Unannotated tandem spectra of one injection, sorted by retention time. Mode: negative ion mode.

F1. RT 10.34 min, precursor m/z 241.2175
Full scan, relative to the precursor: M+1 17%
{"mass": [223.062], "RelativeIntensity": [100]}

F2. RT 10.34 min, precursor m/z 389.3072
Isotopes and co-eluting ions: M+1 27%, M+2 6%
{"mass": [329.292], "RelativeIntensity": [100]}

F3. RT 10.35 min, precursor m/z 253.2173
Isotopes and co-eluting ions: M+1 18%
{"mass": [253.218], "RelativeIntensity": [100]}

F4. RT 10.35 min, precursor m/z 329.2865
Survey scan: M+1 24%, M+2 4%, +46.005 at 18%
{"mass": [220.146, 311.276, 313.256, 329.289], "RelativeIntensity": [2, 8, 6, 100]}

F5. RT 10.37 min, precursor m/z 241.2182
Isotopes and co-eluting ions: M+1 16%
{"mass": [222.066, 241.217], "RelativeIntensity": [34, 100]}

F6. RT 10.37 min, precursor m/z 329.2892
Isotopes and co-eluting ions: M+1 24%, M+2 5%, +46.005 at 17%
{"mass": [283.267, 311.280, 312.279, 313.257, 314.259, 329.288], "RelativeIntensity": [2, 9, 3, 6, 2, 100]}

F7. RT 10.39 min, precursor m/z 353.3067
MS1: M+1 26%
{"mass": [335.297, 353.307], "RelativeIntensity": [18, 100]}

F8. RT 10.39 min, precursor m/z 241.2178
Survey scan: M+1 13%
{"mass": [154.945, 241.219], "RelativeIntensity": [27, 100]}

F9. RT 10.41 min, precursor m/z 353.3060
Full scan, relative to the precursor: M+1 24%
{"mass": [211.171, 353.306], "RelativeIntensity": [18, 100]}

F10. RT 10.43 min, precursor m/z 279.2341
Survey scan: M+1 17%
{"mass": [160.041], "RelativeIntensity": [100]}

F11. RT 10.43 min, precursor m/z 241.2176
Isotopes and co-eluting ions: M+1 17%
{"mass": [223.066, 241.218], "RelativeIntensity": [20, 100]}

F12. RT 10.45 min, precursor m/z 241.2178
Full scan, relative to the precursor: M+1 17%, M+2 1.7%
{"mass": [222.067, 241.217], "RelativeIntensity": [19, 100]}

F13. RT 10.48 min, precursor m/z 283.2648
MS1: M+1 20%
{"mass": [283.265], "RelativeIntensity": [100]}

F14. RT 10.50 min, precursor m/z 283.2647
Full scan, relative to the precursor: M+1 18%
{"mass": [283.265], "RelativeIntensity": [100]}

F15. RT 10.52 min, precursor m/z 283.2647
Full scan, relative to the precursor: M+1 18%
{"mass": [265.255, 283.265], "RelativeIntensity": [1, 100]}

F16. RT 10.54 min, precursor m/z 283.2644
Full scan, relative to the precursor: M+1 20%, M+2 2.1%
{"mass": [265.252, 283.264], "RelativeIntensity": [1, 100]}

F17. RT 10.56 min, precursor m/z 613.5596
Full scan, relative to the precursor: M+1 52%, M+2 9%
{"mass": [283.265, 284.269], "RelativeIntensity": [100, 22]}

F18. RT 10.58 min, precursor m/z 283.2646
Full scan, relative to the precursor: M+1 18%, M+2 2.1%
{"mass": [265.255, 283.265], "RelativeIntensity": [1, 100]}

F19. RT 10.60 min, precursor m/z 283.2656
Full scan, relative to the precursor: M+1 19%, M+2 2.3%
{"mass": [282.301, 283.265], "RelativeIntensity": [1, 100]}

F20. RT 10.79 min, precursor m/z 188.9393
{"mass": [113.905, 126.905], "RelativeIntensity": [24, 100]}

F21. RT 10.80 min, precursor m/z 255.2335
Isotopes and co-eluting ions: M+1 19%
{"mass": [255.233], "RelativeIntensity": [100]}

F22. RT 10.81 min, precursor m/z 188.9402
{"mass": [126.905], "RelativeIntensity": [100]}

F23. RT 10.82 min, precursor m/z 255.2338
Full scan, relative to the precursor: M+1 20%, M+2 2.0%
{"mass": [255.234], "RelativeIntensity": [100]}

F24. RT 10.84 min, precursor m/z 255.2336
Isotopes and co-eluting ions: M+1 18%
{"mass": [255.233], "RelativeIntensity": [100]}

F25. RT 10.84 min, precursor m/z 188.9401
{"mass": [126.905], "RelativeIntensity": [100]}

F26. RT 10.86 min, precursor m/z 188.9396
{"mass": [126.905, 188.940], "RelativeIntensity": [100, 31]}

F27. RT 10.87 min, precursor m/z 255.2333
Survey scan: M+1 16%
{"mass": [254.710, 255.234], "RelativeIntensity": [7, 100]}

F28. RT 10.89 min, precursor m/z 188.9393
{"mass": [126.905, 188.941], "RelativeIntensity": [100, 24]}

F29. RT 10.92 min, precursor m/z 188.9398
{"mass": [126.906, 188.940], "RelativeIntensity": [100, 47]}

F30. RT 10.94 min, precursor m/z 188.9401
{"mass": [126.905], "RelativeIntensity": [100]}

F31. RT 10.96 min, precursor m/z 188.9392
{"mass": [126.906], "RelativeIntensity": [100]}

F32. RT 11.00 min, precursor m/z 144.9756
{"mass": [144.967], "RelativeIntensity": [100]}

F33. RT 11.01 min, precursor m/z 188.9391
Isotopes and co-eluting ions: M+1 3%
{"mass": [126.904, 188.942], "RelativeIntensity": [100, 35]}

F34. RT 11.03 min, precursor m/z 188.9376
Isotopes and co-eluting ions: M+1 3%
{"mass": [126.904, 188.940], "RelativeIntensity": [100, 27]}

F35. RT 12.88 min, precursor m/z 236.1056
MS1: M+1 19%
{"mass": [177.093], "RelativeIntensity": [100]}

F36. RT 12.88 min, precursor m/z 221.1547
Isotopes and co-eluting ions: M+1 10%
{"mass": [156.946, 205.124, 221.152], "RelativeIntensity": [100, 91, 73]}

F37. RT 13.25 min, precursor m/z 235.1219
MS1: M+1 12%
{"mass": [207.139], "RelativeIntensity": [100]}

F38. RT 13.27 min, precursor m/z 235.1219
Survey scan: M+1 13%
{"mass": [177.094, 235.121], "RelativeIntensity": [42, 100]}

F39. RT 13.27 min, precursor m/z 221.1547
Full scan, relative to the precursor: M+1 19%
{"mass": [205.035, 221.157], "RelativeIntensity": [34, 100]}

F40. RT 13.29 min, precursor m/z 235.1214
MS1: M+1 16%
{"mass": [177.088, 177.095, 178.095, 217.088], "RelativeIntensity": [81, 100, 65, 70]}

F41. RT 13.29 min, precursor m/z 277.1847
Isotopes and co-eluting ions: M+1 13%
{"mass": [277.184], "RelativeIntensity": [100]}

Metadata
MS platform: Bruker timsTOF
Run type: blank
Sample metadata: temp: no; fractiontype: no; chromatography: Reversed phase; Phenomenex Kinetex C18 (50 x 2.1mm,1.7um); season: no; sample source: Wash
Title: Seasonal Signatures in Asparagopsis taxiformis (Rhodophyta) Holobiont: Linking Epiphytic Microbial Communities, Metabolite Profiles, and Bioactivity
